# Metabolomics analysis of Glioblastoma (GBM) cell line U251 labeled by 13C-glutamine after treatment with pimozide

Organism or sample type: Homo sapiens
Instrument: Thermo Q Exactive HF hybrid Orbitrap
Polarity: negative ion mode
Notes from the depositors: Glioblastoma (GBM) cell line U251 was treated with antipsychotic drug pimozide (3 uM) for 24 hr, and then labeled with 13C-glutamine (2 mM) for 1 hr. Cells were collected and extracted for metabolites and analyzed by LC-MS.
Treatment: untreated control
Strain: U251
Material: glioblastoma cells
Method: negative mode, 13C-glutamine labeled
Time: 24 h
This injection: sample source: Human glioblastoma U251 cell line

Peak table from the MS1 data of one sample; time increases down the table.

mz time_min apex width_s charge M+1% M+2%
212.979 4.74 2.2e5 1 - - -
101.061 4.74 2.1e5 1 - - -
142.992 4.74 2.1e5 1 - - -
217.108 4.74 2.1e5 2 - - -
257.005 4.74 2.0e5 2 - - -
128.997 4.74 1.9e5 1 - - -
137.024 4.74 1.8e5 2 - - -
130.993 4.74 1.3e6 1 - - -
194.989 4.74 1.2e6 1 - - -
187.061 4.74 4.7e5 1 - - -
311.168 4.74 4.2e5 1 1 19 -
531.008 4.74 1.6e5 2 - - -
334.996 4.74 1.6e5 4 - - -
495.031 4.74 1.6e5 1 - - -
171.066 4.74 1.1e6 1 1 9 -
118.993 4.74 7.8e5 1 - - -
209.004 4.74 6.0e5 1 - - -
463.025 4.74 2.1e5 2 - - -
481.014 4.74 2.1e5 2 - - -
147.066 4.74 1.9e5 1 - - -
449.007 4.74 1.9e5 2 - - -
513.020 4.74 1.8e5 2 - - -
127.076 4.74 1.8e5 1 - - -
519.009 4.74 1.7e5 1 - - -
501.021 4.74 1.6e5 1 - - -
170.987 4.75 2.5e5 2 - - -
367.003 4.75 1.9e5 6 - - -
176.998 4.75 1.0e6 1 1 5 -
183.066 4.75 3.2e5 1 - - -
431.019 4.75 2.1e5 2 - - -
317.006 4.75 1.8e5 3 - - -
469.016 4.75 1.6e5 1 - - -
399.011 4.75 2.2e5 2 - - -
92.996 4.75 5.6e5 2 - - -
222.983 4.75 3.1e5 1 - - -
381.021 4.76 1.8e5 3 - - -
87.045 4.76 2.3e5 1 - - -
152.997 4.76 1.8e5 3 - - -
179.035 4.76 1.7e5 1 - - -
203.092 4.76 1.7e5 4 - - -
144.992 4.76 1.5e6 1 1 3 -
159.007 4.76 1.7e5 2 - - -
230.960 4.76 1.6e5 1 - - -
189.921 4.77 1.7e5 2 - - -
257.819 4.77 1.3e6 2 - - -
259.816 4.77 4.6e5 2 - - -
342.087 4.77 5.4e5 2 1 14 -
148.007 4.77 2.4e5 2 - - -
218.067 4.78 3.8e5 2 - - -
212.911 4.78 1.2e6 1 - - -
173.045 4.78 4.5e5 4 - - -
180.973 4.78 1.9e5 2 - - -
306.026 4.79 1.2e6 1 1 8 -
209.095 4.79 4.4e5 1 1 7 -
316.898 4.79 2.7e5 1 - - -
318.895 4.79 2.0e5 1 - - -
352.875 4.79 4.7e5 1 1 6 91
327.857 4.79 3.1e5 2 - - -
114.056 4.80 3.5e5 2 - - -
325.861 4.80 2.8e5 2 - - -
291.959 4.80 2.2e5 2 - - -
264.944 4.80 2.0e5 1 - - -
364.102 4.80 2.1e5 2 - - -
355.002 4.80 1.9e5 3 - - -
411.144 4.80 1.6e6 1 1 18 -
160.062 4.81 4.4e5 2 - - -
204.993 4.81 3.7e5 2 - - -
88.040 4.81 7.3e5 2 - - -
133.051 4.81 5.7e5 2 - - -
316.080 4.81 4.6e5 2 - - -
334.023 4.81 3.3e5 1 - - -
349.013 4.81 2.4e5 2 - - -
352.161 4.81 1.9e5 1 - - -
459.195 4.81 1.2e6 1 1 22 -
146.082 4.81 1.1e6 2 1 5 -
317.022 4.81 9.7e5 2 - - -
277.086 4.81 5.0e5 1 - - -
267.009 4.81 4.2e5 2 - - -
273.030 4.81 3.8e5 2 - - -
276.061 4.81 3.2e5 2 - - -
346.112 4.81 2.8e5 2 - - -
316.034 4.81 2.7e5 2 - - -
331.022 4.81 2.6e5 2 - - -
287.011 4.81 1.9e5 2 - - -
303.081 4.81 1.1e6 2 1 12 -
284.999 4.81 4.2e5 2 - - -
299.016 4.81 2.4e5 2 - - -
235.003 4.81 1.9e5 2 - - -
302.990 4.81 1.8e5 2 - - -
210.958 4.81 1.7e5 2 - - -
226.994 4.81 1.6e5 1 - - -
611.145 4.81 1.4e6 13 1 22 -
342.967 4.81 9.7e5 2 1 14 58
363.026 4.81 6.1e5 2 1 23 -
352.997 4.81 5.9e5 2 - - -
382.939 4.81 5.8e5 2 - - -
616.161 4.81 5.6e5 14 - - -
337.002 4.81 3.3e5 2 - - -
330.100 4.81 2.6e5 2 - - -
198.808 4.81 2.5e5 6 - - -
301.026 4.81 2.4e5 2 - - -
348.111 4.81 1.9e5 2 - - -
300.106 4.81 1.6e5 2 - - -
129.019 4.82 6.5e5 2 - - -
285.126 4.82 4.6e5 1 1 15 -
196.811 4.82 2.0e5 4 - - -
193.815 4.82 5.3e5 5 - - -
152.997 4.82 2.2e5 3 - - -
224.827 4.83 4.0e5 2 - - -
161.914 4.83 2.9e5 2 - - -
234.043 4.83 2.2e5 2 - - -
129.976 4.83 1.7e5 2 - - -
199.008 4.83 1.6e5 1 - - -
222.829 4.84 3.9e5 2 - - -
146.966 4.84 2.8e5 2 - - -
101.941 4.84 2.0e5 15 - - -
115.004 4.84 1.5e6 1 1 5 -
98.939 4.85 2.6e5 17 - - -
215.092 4.85 2.5e5 2 1 8 -
71.014 4.85 1.9e5 2 - - -
145.924 4.85 4.1e5 17 - - -
142.929 4.85 1.9e5 17 - - -
272.980 4.85 2.4e5 2 - - -
101.934 4.86 6.0e5 18 - - -
189.921 4.86 2.2e5 16 - - -
118.924 4.87 8.6e5 16 - - -
116.921 4.87 3.1e5 16 - - -
189.077 4.87 1.7e5 4 - - -
540.329 4.87 1.9e5 2 - - -
137.010 4.88 3.5e5 2 - - -
181.051 4.89 5.4e5 2 1 10 -
252.087 4.89 7.0e5 2 1 14 -
216.944 4.90 1.0e6 2 1 14 6
73.029 4.90 7.3e5 2 1 7 -
220.958 4.90 3.5e5 2 - - -
277.860 4.90 3.1e5 2 - - -
199.942 4.90 2.2e5 2 - - -
185.007 4.90 2.1e5 2 - - -
241.884 4.90 1.9e5 2 - - -
76.039 4.90 1.8e5 2 - - -
126.936 4.90 6.5e5 2 - - -
128.933 4.90 4.3e5 2 - - -
279.857 4.90 3.0e5 2 - - -
99.009 4.90 2.8e5 2 - - -
171.947 4.90 2.2e5 4 - - -
145.992 4.91 1.9e5 4 - - -
100.926 4.92 3.2e5 16 - - -
157.931 4.92 2.6e5 3 - - -
126.905 4.92 4.3e5 2 - - -
128.010 4.94 4.1e5 4 - - -
261.070 4.95 2.3e5 3 1 16 -
124.991 4.95 3.2e5 2 - - -
315.833 4.96 5.2e5 11 - - -
213.880 4.96 5.9e5 13 - - -
317.830 4.96 4.1e5 10 1 13 27
177.903 4.96 2.1e5 13 - - -
215.877 4.96 2.5e5 13 - - -
216.087 4.97 1.0e6 3 1 10 -
144.030 4.97 1.8e5 3 - - -
252.064 4.97 1.6e5 2 - - -
204.087 4.97 5.3e5 3 1 10 -
203.002 4.98 5.7e5 2 1 8 -
82.954 4.98 7.1e5 2 - - -
84.951 4.98 2.6e5 2 - - -
175.061 4.98 2.1e5 3 1 7 -
99.045 5.00 3.3e5 3 - - -
321.887 5.00 3.1e5 3 1 6 98
287.906 5.00 2.5e5 3 - - -
243.967 5.00 1.9e5 3 1 19 -
285.909 5.00 4.2e5 3 - - -
260.970 5.00 2.4e5 3 1 13 -
215.973 5.00 1.7e5 4 - - -
167.018 5.03 1.8e5 10 - - -
94.995 5.03 2.8e5 13 - - -
149.008 5.03 7.2e5 14 - - -
160.842 5.03 5.5e5 13 - - -
295.890 5.04 8.4e5 4 - - -
162.839 5.04 5.3e5 13 - - -
131.045 5.04 1.9e5 4 - - -
224.989 5.04 1.8e5 12 1 22 64
291.882 5.04 1.7e5 13 1 18 -
164.836 5.04 1.6e5 13 - - -
293.894 5.04 8.9e5 4 - - -
288.876 5.04 4.8e5 4 - - -
290.873 5.04 4.4e5 4 - - -
232.977 5.04 3.7e5 4 - - -
297.887 5.04 2.8e5 4 - - -
132.049 5.04 2.8e5 4 - - -
201.039 5.04 2.4e5 4 - - -
251.951 5.04 2.1e5 3 - - -
171.831 5.04 2.2e5 11 - - -
353.904 5.04 2.2e5 3 1 10 73
227.960 5.05 1.8e5 4 - - -
347.102 5.05 4.6e5 32 - - -
129.039 5.05 2.7e5 4 - - -
167.837 5.05 3.2e5 11 - - -
258.818 5.06 4.7e5 16 - - -
169.834 5.06 4.2e5 13 - - -
253.826 5.07 4.4e5 15 - - -
261.812 5.07 3.0e5 16 - - -
256.822 5.07 5.1e5 16 - - -
260.815 5.07 1.7e5 15 - - -
219.845 5.07 3.9e5 16 - - -
221.842 5.08 2.3e5 16 - - -
155.866 5.08 5.2e5 28 - - -
146.046 5.09 1.3e6 4 - - -
181.838 5.09 1.8e5 25 - - -
153.868 5.10 7.6e5 39 - - -
179.841 5.10 2.3e5 18 - - -
236.059 5.10 3.0e5 4 - - -
209.041 5.10 1.9e5 3 - - -
299.055 5.11 1.7e5 3 - - -
160.061 5.11 1.0e6 3 1 7 -
226.823 5.11 5.5e5 4 - - -
353.048 5.12 1.6e6 2 1 22 4
202.997 5.12 2.5e5 8 - - -
178.018 5.12 1.8e5 5 - - -
135.895 5.12 3.5e5 6 - - -
205.073 5.12 2.5e5 2 - - -
200.056 5.12 2.1e5 2 - - -
132.900 5.12 1.6e5 6 - - -
214.880 5.13 1.2e6 4 - - -
251.845 5.13 6.2e5 3 - - -
223.872 5.13 3.6e5 3 - - -
240.901 5.13 3.0e5 2 - - -
150.889 5.13 2.7e5 4 - - -
249.848 5.13 9.5e5 3 - - -
247.891 5.13 9.1e5 2 - - -
129.976 5.13 6.5e5 4 - - -
244.896 5.13 4.4e5 2 - - -
246.894 5.13 3.3e5 2 - - -
62.985 5.13 2.3e5 3 - - -
177.909 5.13 1.7e5 2 - - -
162.940 5.13 1.7e5 2 - - -
276.867 5.13 1.9e5 2 - - -
248.893 5.13 3.2e5 2 - - -
239.903 5.13 1.8e5 3 - - -
136.892 5.14 1.0e6 7 - - -
287.984 5.14 7.5e5 4 1 16 26
221.874 5.14 4.7e5 3 - - -
216.877 5.14 4.4e5 4 - - -
309.860 5.14 3.8e5 3 - - -
162.914 5.14 3.5e5 3 - - -
195.906 5.14 3.1e5 3 - - -
249.891 5.14 2.7e5 2 - - -
207.918 5.14 2.0e5 3 - - -
185.006 5.14 2.4e5 13 - - -
282.840 5.15 6.8e5 5 1 9 65
210.007 5.15 2.7e5 5 - - -
243.087 5.15 1.7e5 2 - - -
196.853 5.15 2.0e5 5 - - -
194.855 5.15 1.9e5 5 - - -
187.861 5.15 4.9e5 2 - - -
189.858 5.15 3.1e5 2 - - -
260.815 5.18 1.7e5 23 - - -
292.070 5.19 3.0e5 2 1 12 30
265.082 5.19 1.7e5 4 - - -
319.089 5.19 1.7e5 2 1 29 -
153.001 5.20 1.6e5 3 - - -
72.993 5.21 1.6e5 42 - - -
204.944 5.23 3.9e5 66 - - -
291.883 5.23 2.2e5 29 - - -
203.056 5.26 2.7e5 7 1 12 -
145.051 5.26 2.5e5 3 - - -
329.085 5.28 3.4e5 3 1 14 -
134.047 5.28 4.7e5 3 1 8 -
326.110 5.28 1.8e5 3 - - -
243.062 5.29 1.5e6 3 1 10 3
306.058 5.29 6.7e5 3 1 11 -
289.067 5.29 7.3e5 3 1 12 -
248.079 5.30 1.9e5 3 2 33 -
218.067 5.32 1.1e6 30 1 10 -
522.282 5.34 1.6e5 3 1 28 -
171.043 5.34 1.7e5 3 - - -
181.072 5.35 3.2e5 3 1 5 -
197.808 5.36 1.5e6 9 - - -
195.811 5.36 1.2e6 8 - - -
199.805 5.36 7.1e5 8 - - -
599.319 5.38 2.0e5 3 - - -
189.040 5.38 1.1e6 4 1 7 -
133.033 5.41 9.8e5 4 1 3 -
178.026 5.41 5.8e5 4 1 11 -
111.009 5.41 4.9e5 4 1 9 10
85.029 5.41 3.4e5 4 - - -
190.072 5.42 9.4e5 7 - - -
132.029 5.42 2.0e5 5 - - -
176.019 5.42 5.7e5 4 - - -
115.022 5.42 2.5e5 4 1 16 -
88.039 5.42 2.1e5 4 - - -
133.014 5.47 3.6e5 19 - - -
169.834 5.48 1.5e6 16 - - -
167.837 5.48 1.1e6 16 - - -
173.829 5.49 2.0e5 16 - - -
171.831 5.50 7.5e5 16 - - -
136.863 5.50 2.9e5 27 - - -
215.876 5.50 5.4e5 28 - - -
316.833 5.50 1.7e5 21 - - -
213.880 5.52 1.4e6 28 - - -
315.833 5.52 1.3e6 27 - - -
317.830 5.52 9.6e5 28 1 12 -
232.933 5.54 2.6e5 13 - - -
177.903 5.55 5.5e5 35 - - -
260.965 5.55 3.7e5 11 - - -
187.942 5.55 3.6e5 12 - - -
195.905 5.55 2.9e5 12 1 5 -
196.902 5.55 1.9e5 21 - - -
246.937 5.55 5.4e5 42 - - -
208.934 5.55 3.0e5 10 - - -
248.932 5.55 2.5e5 22 - - -
262.962 5.55 2.1e5 10 - - -
209.045 5.57 1.9e5 24 - - -
134.047 5.57 1.6e6 3 1 5 -
122.976 5.57 1.7e5 35 - - -
170.024 5.57 1.7e5 3 - - -
146.028 5.57 5.4e5 6 - - -
170.833 5.57 1.9e5 12 - - -
210.931 5.57 1.7e5 10 - - -
245.947 5.59 1.9e5 27 - - -
304.915 5.63 2.1e5 3 - - -
206.789 5.63 4.4e5 3 - - -
361.780 5.63 3.6e5 3 - - -
199.816 5.63 2.3e5 3 - - -
254.881 5.63 1.8e5 4 - - -
345.719 5.63 1.1e6 2 1 7 69
259.731 5.63 8.7e5 3 - - -
305.679 5.63 3.2e5 2 - - -
239.760 5.63 2.4e5 2 - - -
208.786 5.63 2.0e5 3 - - -
285.707 5.63 1.9e5 2 - - -
250.739 5.63 1.8e5 2 - - -
197.818 5.63 1.8e5 2 - - -
287.705 5.63 1.7e5 2 - - -
349.714 5.63 1.7e5 2 - - -
257.733 5.64 9.0e5 3 - - -
303.681 5.64 6.2e5 2 - - -
222.765 5.64 5.9e5 3 - - -
343.721 5.64 5.2e5 2 1 7 -
301.683 5.64 5.0e5 2 - - -
180.842 5.64 4.9e5 3 - - -
178.844 5.64 4.9e5 3 - - -
224.763 5.64 4.5e5 3 - - -
241.757 5.64 4.1e5 2 - - -
243.754 5.64 2.4e5 2 - - -
261.729 5.64 3.5e5 3 - - -
306.912 5.64 3.2e5 3 - - -
178.815 5.64 6.5e5 5 - - -
255.735 5.64 3.6e5 3 - - -
204.791 5.64 2.8e5 3 - - -
359.783 5.64 2.8e5 3 1 12 -
302.769 5.64 2.8e5 3 - - -
326.919 5.64 1.9e5 4 - - -
220.766 5.64 2.5e5 3 - - -
176.817 5.65 3.8e5 5 - - -
180.813 5.65 3.3e5 5 - - -
227.970 5.66 5.5e5 3 - - -
225.972 5.66 5.4e5 3 - - -
211.786 5.66 3.5e5 5 - - -
213.784 5.66 7.3e5 5 - - -
215.781 5.66 5.1e5 4 - - -
165.019 5.69 3.9e5 13 - - -
147.049 5.69 5.3e5 8 - - -
175.025 5.69 4.5e5 12 - - -
98.025 5.69 2.4e5 11 - - -
193.073 5.69 1.8e5 4 - - -
354.031 5.69 1.6e5 7 - - -
131.035 5.70 3.3e5 7 - - -
152.047 5.70 7.5e5 7 - - -
662.101 5.70 4.8e5 36 - - -
116.035 5.70 3.8e5 10 - - -
276.054 5.70 3.1e5 6 - - -
287.983 5.70 2.1e5 5 - - -
144.067 5.70 1.7e5 4 - - -
245.970 5.71 2.7e5 7 - - -
277.038 5.71 1.8e5 6 - - -
129.019 5.72 1.1e6 7 1 7 -
267.073 5.72 7.8e5 3 1 11 -
170.833 5.73 1.7e5 8 - - -
155.010 5.74 7.7e5 4 1 7 -
94.981 5.74 1.2e6 3 - - -
111.020 5.74 4.8e5 4 1 5 -
114.030 5.74 2.7e5 5 - - -
159.023 5.75 4.8e5 4 - - -
167.837 5.75 1.0e6 6 - - -
169.834 5.75 1.4e6 6 - - -
171.831 5.76 7.4e5 6 - - -
173.829 5.76 1.8e5 6 - - -
219.845 5.77 8.1e5 3 - - -
221.842 5.77 4.9e5 3 - - -
319.826 5.77 2.4e5 5 - - -
232.853 5.77 2.4e5 3 - - -
234.850 5.77 1.7e5 3 - - -
261.812 5.77 5.9e5 3 1 7 -
253.826 5.78 9.3e5 3 - - -
270.910 5.78 3.7e5 7 1 9 56
369.860 5.78 2.4e5 5 1 34 61
258.818 5.78 9.6e5 3 - - -
260.815 5.78 3.1e5 3 - - -
64.205 5.78 2.3e5 2 - - -
244.005 5.81 4.5e5 3 - - -
187.072 5.81 6.4e5 7 - - -
